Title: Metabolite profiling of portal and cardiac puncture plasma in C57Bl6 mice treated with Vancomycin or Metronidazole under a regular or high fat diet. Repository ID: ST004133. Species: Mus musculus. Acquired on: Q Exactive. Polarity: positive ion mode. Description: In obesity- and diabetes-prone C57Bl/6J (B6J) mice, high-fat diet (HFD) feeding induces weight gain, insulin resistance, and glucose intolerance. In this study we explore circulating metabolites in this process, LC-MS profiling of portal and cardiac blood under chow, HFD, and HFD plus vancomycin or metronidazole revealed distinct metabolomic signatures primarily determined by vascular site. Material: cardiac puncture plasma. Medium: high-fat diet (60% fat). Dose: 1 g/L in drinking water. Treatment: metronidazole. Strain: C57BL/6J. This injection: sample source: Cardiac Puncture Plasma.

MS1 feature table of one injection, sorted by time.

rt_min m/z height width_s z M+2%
6.92 101.070 8.7e5 3 1 -
6.93 102.127 3.0e6 4 - -
6.93 158.153 5.4e5 3 1 -
6.93 90.976 4.6e5 7 - -
6.93 124.086 3.6e5 9 1 -
6.93 239.147 2.3e5 33 - -
6.93 72.080 9.2e5 1 - -
6.93 155.009 4.5e5 3 - -
6.93 258.190 2.2e5 3 - -
6.93 100.111 1.9e5 10 - -
6.94 229.201 2.4e5 2 - -
6.94 193.117 1.9e5 1 - -
6.95 274.095 3.5e5 4 - -
6.96 347.296 3.4e5 4 - -
6.96 187.021 3.3e5 19 - -
6.96 74.060 2.7e5 4 - -
6.96 73.084 2.5e5 1 - -
6.96 294.030 2.0e5 2 - -
6.97 194.127 6.3e5 5 - -
6.97 154.122 5.9e5 3 - -
6.97 123.043 5.2e5 3 - -
6.97 613.334 3.6e5 3 - -
6.97 221.091 3.1e5 3 - -
6.97 261.129 2.9e5 3 - -
6.97 159.979 2.3e5 3 - -
6.97 445.209 2.0e5 2 - -
6.97 234.156 1.2e6 6 1 -
6.97 362.017 2.6e5 4 - -
6.98 136.075 2.6e6 3 1 -
6.98 226.043 1.5e6 4 - -
6.98 608.381 5.8e5 3 1 -
6.98 396.184 3.2e5 2 - -
6.98 150.127 2.0e6 3 1 -
6.98 639.930 2.2e5 3 - -
6.99 198.184 4.3e5 37 - -
6.99 346.703 3.9e5 1 - -
6.99 276.093 2.4e5 6 - -
6.99 228.048 1.9e5 2 - -
6.99 697.355 9.5e5 3 1 -
6.99 173.152 5.3e5 4 - -
6.99 147.043 2.6e5 3 - -
6.99 443.213 4.1e5 6 - -
6.99 209.104 3.2e5 6 - -
7.00 692.400 1.2e6 4 1 16
7.01 355.217 8.2e5 3 2 -
7.01 171.184 4.5e5 36 - -
7.01 146.164 3.2e5 5 - -
7.01 135.101 2.5e5 23 - -
7.01 100.075 2.5e5 28 - -
7.02 185.164 9.3e5 3 - -
7.02 145.169 2.3e5 22 - -
7.02 139.122 2.2e5 21 - -
7.02 229.201 2.2e5 3 - -
7.02 344.277 2.2e5 2 - -
7.02 132.101 7.9e5 1 - -
7.02 217.103 3.5e5 11 - -
7.03 226.950 5.3e5 5 - -
7.03 109.075 1.9e5 3 - -
7.03 116.081 7.3e5 1 - -
7.03 167.153 2.7e5 37 - -
7.03 87.055 2.1e5 4 - -
7.04 143.153 4.0e5 22 - -
7.04 90.976 5.0e5 22 - -
7.04 173.077 4.7e5 5 1 -
7.04 146.979 4.2e5 7 - -
7.04 158.963 1.9e5 3 - -
7.05 160.107 1.4e6 3 1 -
7.05 116.081 1.1e6 2 1 10
7.05 101.070 8.5e5 1 - -
7.05 90.091 5.5e5 4 - -
7.05 100.111 2.4e5 23 - -
7.05 81.017 5.2e5 2 - -
7.07 130.086 1.5e6 2 1 -
7.07 192.158 6.5e5 4 1 -
7.07 780.544 2.7e5 4 1 -
7.07 204.044 2.3e5 2 - -
7.08 130.086 1.6e6 2 1 10
7.08 81.017 4.3e5 1 - -
7.10 482.216 2.0e5 3 - -
7.10 118.097 5.9e5 4 - -
7.10 237.085 5.3e5 4 1 -
7.10 329.140 4.2e5 4 1 -
7.10 312.038 3.3e5 5 1 -
7.10 173.127 2.5e5 3 1 -
7.10 244.051 2.1e5 4 - -
7.10 397.127 1.9e5 4 - -
7.12 81.017 5.2e5 18 - -
7.12 75.099 1.0e6 5 - -
7.12 116.143 2.4e5 4 - -
7.13 75.099 1.1e6 1 - -
7.14 133.031 1.0e6 1 - -
7.14 797.646 2.0e5 5 - -
7.14 75.099 1.1e6 5 1 -
7.15 87.292 2.4e5 2 - -
7.15 783.630 1.1e6 5 1 -
7.15 104.052 8.2e5 1 - -
7.15 652.406 4.1e5 4 1 10
7.16 799.661 1.0e6 6 - -
7.16 189.086 6.1e5 5 - -
7.16 114.091 3.7e5 3 - -
7.16 87.293 3.0e5 3 - -
7.16 130.086 2.3e6 4 1 -
7.17 736.426 8.0e5 4 1 13
7.17 87.291 2.0e5 3 - -
7.17 377.230 1.2e6 4 2 -
7.17 151.061 1.4e6 3 1 5
7.17 104.052 1.4e6 3 1 5
7.17 148.042 3.5e5 6 1 15
7.17 368.717 3.2e5 4 2 -
7.18 771.630 4.0e5 5 - -
7.18 344.226 2.6e5 4 - -
7.18 151.057 2.0e5 3 - -
7.19 194.021 1.1e6 4 1 5
7.19 302.194 2.9e5 4 - -
7.19 779.596 2.6e5 5 - -
7.19 316.246 1.9e5 3 1 -
7.19 757.614 2.1e6 5 1 -
7.19 182.984 2.9e5 13 - -
7.19 782.615 1.9e5 7 - -
7.21 273.088 7.9e5 3 1 -
7.21 140.999 2.9e5 5 - -
7.21 790.670 1.9e5 6 1 -
7.21 147.076 6.0e5 4 1 -
7.21 87.516 2.4e5 6 - -
7.21 192.158 2.1e5 4 - -
7.22 773.645 1.1e6 6 1 -
7.22 781.612 4.4e5 6 - -
7.22 133.098 2.4e5 3 - -
7.22 176.065 2.6e6 3 1 -
7.22 329.140 2.6e5 3 1 -
7.23 727.568 5.9e5 4 1 -
7.23 745.615 3.8e5 4 1 15
7.23 312.038 2.4e5 4 - -
7.24 729.584 2.2e6 5 1 -
7.24 123.091 6.0e5 2 - -
7.25 751.565 3.6e5 4 1 -
7.25 314.230 2.1e5 5 1 -
7.25 753.580 4.9e5 5 1 -
7.25 364.103 4.1e5 6 1 -
7.26 114.091 9.6e5 5 - -
7.26 78.171 3.2e5 1 - -
7.26 173.200 2.1e5 22 - -
7.27 116.106 5.8e5 1 - -
7.27 123.091 1.1e6 2 1 -
7.27 717.584 4.2e5 5 1 10
7.28 78.284 3.6e5 1 - -
7.28 78.283 2.3e5 1 - -
7.28 75.099 6.6e5 9 - -
7.29 130.108 2.6e5 7 - -
7.29 236.163 2.6e5 4 - -
7.29 245.221 2.0e5 3 1 -
7.29 343.283 1.9e5 5 1 -
7.30 140.999 2.4e5 6 - -
7.30 114.091 1.8e6 4 1 -
7.30 78.172 1.1e6 2 - -
7.31 78.173 1.2e6 3 - -
7.31 184.072 8.3e5 13 1 -
7.31 78.284 5.0e5 3 - -
7.31 78.283 3.5e5 3 - -
7.31 443.294 3.1e5 3 1 -
7.31 719.563 3.1e5 3 - -
7.31 741.523 2.3e5 4 1 -
7.31 77.949 2.0e5 4 - -
7.32 78.172 8.3e5 5 - -
7.32 696.432 2.1e5 4 1 13
7.32 357.233 2.6e5 3 2 -
7.33 780.451 3.2e5 3 1 13
7.33 390.730 1.9e5 4 2 -
7.33 689.553 2.0e6 3 1 11
7.33 399.243 1.2e6 4 2 -
7.34 98.096 1.9e5 4 - -
7.34 675.537 4.1e5 4 1 -
7.35 401.721 4.0e5 2 2 -
7.35 723.534 1.6e6 3 1 -
7.35 726.051 3.3e5 2 - -
7.35 725.043 2.1e5 1 - -
7.36 793.536 1.1e6 3 1 10
7.36 791.521 3.3e5 3 1 -
7.36 785.406 2.6e5 3 1 -
7.36 711.534 1.3e6 2 1 10
7.36 779.521 2.7e5 2 1 -
7.37 226.962 1.1e6 2 - -
7.37 103.130 2.9e5 23 - -
7.37 185.164 2.7e5 2 - -
7.38 697.519 9.6e5 3 1 -
7.38 226.975 2.0e5 2 - -
7.38 232.114 1.9e5 2 - -
7.38 500.902 6.7e5 6 - -
7.38 199.989 2.8e5 6 - -
7.38 765.505 2.4e5 2 1 -
7.38 226.961 1.4e6 3 - -
7.38 364.928 8.6e5 6 - -
7.38 772.848 3.1e5 6 - -
7.39 736.851 2.4e6 5 1 -
7.39 703.860 1.3e6 6 1 -
7.39 90.973 7.2e5 4 - -
7.39 636.875 5.6e5 5 - -
7.39 101.003 4.6e5 6 - -
7.39 70.540 3.6e5 6 - -
7.39 70.539 2.2e5 6 - -
7.39 226.925 1.9e5 3 - -
7.39 668.864 1.6e6 6 - -
7.39 91.979 1.3e6 6 - -
7.39 226.932 4.4e5 6 - -
7.39 296.941 4.3e5 6 - -
7.39 430.880 3.2e5 6 - -
7.39 294.930 3.2e5 3 - -
7.39 362.904 3.0e5 5 - -
7.40 431.914 2.7e6 6 - -
7.40 135.002 1.1e6 6 - -
7.40 202.179 7.1e5 4 1 -
7.40 277.096 2.3e5 3 - -
7.41 567.888 1.5e6 6 1 -
7.41 771.846 1.2e6 6 - -
7.41 771.345 6.4e5 5 - -
7.41 236.070 1.6e6 6 1 -
7.41 669.366 3.7e5 6 - -
7.42 132.002 1.6e6 6 - -
7.42 635.874 1.3e6 6 - -
7.42 432.915 1.1e6 6 - -
7.42 600.878 4.6e5 2 - -
7.42 270.975 4.2e5 6 - -
7.42 78.094 3.2e5 6 - -
7.42 259.073 3.2e5 2 - -
7.42 85.648 2.6e5 6 - -
7.42 304.057 2.4e5 4 - -
7.43 703.358 4.4e5 6 - -
7.43 228.954 3.0e6 6 - -
7.43 157.083 2.5e5 3 - -
7.43 635.372 2.5e5 3 - -
7.43 92.980 5.4e5 7 - -
7.44 737.352 5.5e5 6 - -
7.44 608.461 2.5e5 4 1 -
7.44 105.042 5.8e5 6 - -
7.44 185.114 4.1e5 8 - -
7.44 146.092 2.2e5 2 - -
7.46 630.441 4.7e5 5 - -
7.46 411.054 2.7e5 2 - -
7.47 299.104 1.5e6 3 1 7
7.47 104.106 1.2e6 3 - -
7.47 321.085 6.7e5 2 - -
7.47 343.067 5.7e5 2 - -
7.47 261.129 2.6e5 4 - -
7.48 164.067 2.2e5 3 - -
7.48 217.103 5.7e5 11 - -
7.49 145.108 2.4e6 3 1 -
7.49 173.077 7.1e5 5 - -
7.49 628.426 2.1e5 2 1 -
7.49 103.086 3.8e5 3 - -
7.49 118.122 3.7e5 4 - -
7.49 100.111 1.9e5 14 - -
7.50 75.099 8.1e5 12 - -
7.51 104.106 2.4e6 3 - -
7.51 132.101 9.2e5 4 - -
7.51 379.246 3.2e5 3 2 -
7.51 100.075 2.0e5 16 - -
7.52 366.010 6.5e5 3 1 -
7.52 501.984 3.8e5 3 1 -
7.52 423.734 2.5e5 4 2 -
7.52 130.085 7.2e5 2 - -
7.52 433.997 6.2e5 3 1 -
7.52 261.142 5.2e5 4 1 -
7.52 142.085 3.8e5 10 - -
7.52 141.065 1.3e6 1 - -
7.53 230.036 1.7e6 4 1 -
7.53 369.096 1.4e6 3 1 -
7.53 421.256 1.2e6 4 2 -
7.53 222.147 3.8e5 3 1 -
7.53 437.083 2.9e5 2 - -
7.53 301.109 1.1e6 3 1 -
7.53 602.412 5.2e5 3 1 -
7.53 786.593 2.9e5 6 1 29
7.53 505.070 2.2e5 3 - -
7.54 580.430 9.9e5 3 1 7
7.54 440.169 3.2e5 3 1 -
7.54 119.089 3.2e6 3 1 -
7.54 141.065 1.7e6 2 1 -
7.54 171.148 1.6e6 14 - -
7.54 309.159 5.3e5 3 1 -
7.54 377.146 5.2e5 3 - -
7.54 758.562 4.0e5 8 1 -
7.54 238.086 3.8e5 4 - -
7.54 550.384 3.3e5 4 - -
7.55 123.055 2.2e5 3 - -
7.55 448.219 2.2e5 3 - -
7.55 130.086 1.1e6 2 1 -
7.55 80.947 4.1e5 1 - -
7.55 216.921 2.1e5 1 - -
7.56 306.073 7.1e5 4 1 -
7.56 125.129 5.3e5 3 - -
7.56 572.367 4.6e5 3 1 -
7.56 171.103 2.6e5 3 - -
7.56 127.086 2.0e5 3 - -
7.56 148.096 8.9e5 6 1 -
7.57 578.414 3.6e5 3 1 -
7.57 132.101 1.1e6 2 - -
7.58 659.307 2.0e5 4 1 -
7.58 118.122 1.4e6 3 1 -
7.59 470.157 3.6e5 4 1 -
7.59 72.080 1.3e6 2 - -
7.59 658.304 5.4e5 4 - -
7.60 402.169 1.1e6 4 1 -
7.60 145.169 2.2e5 14 - -
7.60 216.983 1.9e5 4 - -
7.60 132.101 2.1e6 2 1 -
7.60 548.369 7.7e5 4 1 -
7.60 381.191 6.5e5 4 1 -
7.61 80.024 2.1e5 16 - -
7.61 260.184 8.1e5 3 1 -
7.62 245.074 8.5e5 15 1 -
7.62 574.380 8.5e5 3 1 -
7.62 144.981 8.1e5 15 - -
7.62 614.335 4.8e5 4 1 -
7.62 143.153 4.4e5 14 - -
7.62 151.096 3.1e5 11 - -
7.62 182.984 2.9e5 10 - -
7.62 377.230 2.0e5 3 2 -
7.62 132.101 2.0e6 3 1 -
7.62 567.321 1.1e6 3 - -
7.62 130.122 6.9e5 4 1 -
7.62 195.122 4.4e5 11 - -
7.62 195.002 2.6e5 4 - -
7.62 232.916 2.2e5 3 - -
7.62 135.101 2.2e5 14 - -
7.63 164.929 7.1e5 3 - -
7.63 173.020 5.5e5 5 - -
7.63 400.107 2.1e5 4 2 -
7.63 173.200 2.0e5 13 - -
7.63 634.304 4.2e5 3 1 -
7.64 139.122 2.2e5 15 - -
7.64 206.039 2.0e5 2 - -
7.64 142.947 1.0e6 3 - -
7.64 146.979 5.0e5 15 1 -
7.64 162.075 2.9e6 3 1 -
7.64 128.106 4.2e5 4 1 -
7.64 572.366 3.5e5 3 1 -
7.64 144.065 3.0e5 4 - -
7.65 396.161 3.2e5 2 1 -
7.65 612.319 1.9e5 3 1 -
7.65 550.384 1.5e6 4 1 -
7.65 242.924 7.6e5 2 - -
7.65 443.269 4.7e5 4 2 -
7.65 590.354 2.7e5 3 1 -
7.65 650.278 2.4e5 2 1 -
7.66 180.903 5.7e5 2 - -
7.66 174.937 2.6e5 2 - -
7.66 401.259 2.4e5 4 2 -
7.66 538.384 1.4e6 3 1 5
7.66 158.921 7.0e5 2 - -
7.66 628.294 2.4e5 2 1 -
7.66 264.863 2.0e5 2 - -
7.67 258.897 1.5e6 2 1 15
7.67 196.877 9.4e5 2 - -
7.67 510.353 2.6e5 4 1 -
7.67 480.342 2.4e5 3 1 -
7.67 118.085 1.1e6 11 - -
7.67 106.950 6.6e5 5 - -
7.67 588.338 4.5e5 3 1 -
7.67 233.077 3.8e5 4 1 6
7.67 189.051 3.4e5 3 - -
7.68 576.338 5.1e5 3 1 -
7.68 342.858 3.7e5 3 - -
7.68 510.781 3.2e5 4 - -
7.68 280.837 3.0e5 2 - -
7.68 277.103 2.3e5 3 - -
7.68 364.798 2.0e5 3 - -
7.68 174.895 1.8e6 4 - -
7.68 426.819 4.1e5 4 - -
7.68 176.893 2.3e5 4 - -
7.69 190.911 2.7e6 5 1 -
7.69 212.850 2.0e6 4 - -
7.69 296.811 5.6e5 3 - -
7.69 214.849 4.6e5 4 - -
7.69 453.734 4.0e5 3 - -
7.69 464.199 3.9e5 4 1 -
7.69 380.771 3.2e5 3 - -
7.69 124.928 3.1e5 4 - -
7.69 105.110 1.3e6 2 - -
7.69 360.830 3.9e5 4 - -
7.69 694.674 3.3e5 3 - -
7.70 358.832 1.4e6 4 - -
7.70 610.713 4.4e5 4 - -
7.70 210.881 3.7e5 3 - -
7.70 79.989 3.6e5 5 - -
7.70 712.645 2.8e5 3 - -
7.70 612.711 2.2e5 3 - -
7.70 796.606 1.9e5 2 - -
7.70 458.767 3.1e6 3 1 43
7.70 542.728 2.6e6 3 1 45
7.70 374.806 1.9e6 3 1 38
7.70 442.793 1.4e6 4 - -
7.70 526.754 1.0e6 4 - -
7.70 132.101 9.0e5 7 - -
7.70 690.250 8.2e5 4 1 19
7.70 294.841 7.7e5 3 - -
7.70 626.687 7.2e5 2 - -
7.70 710.648 5.1e5 2 - -
7.70 444.791 5.0e5 3 - -
7.70 528.752 4.9e5 3 - -
7.70 126.920 4.3e5 4 - -
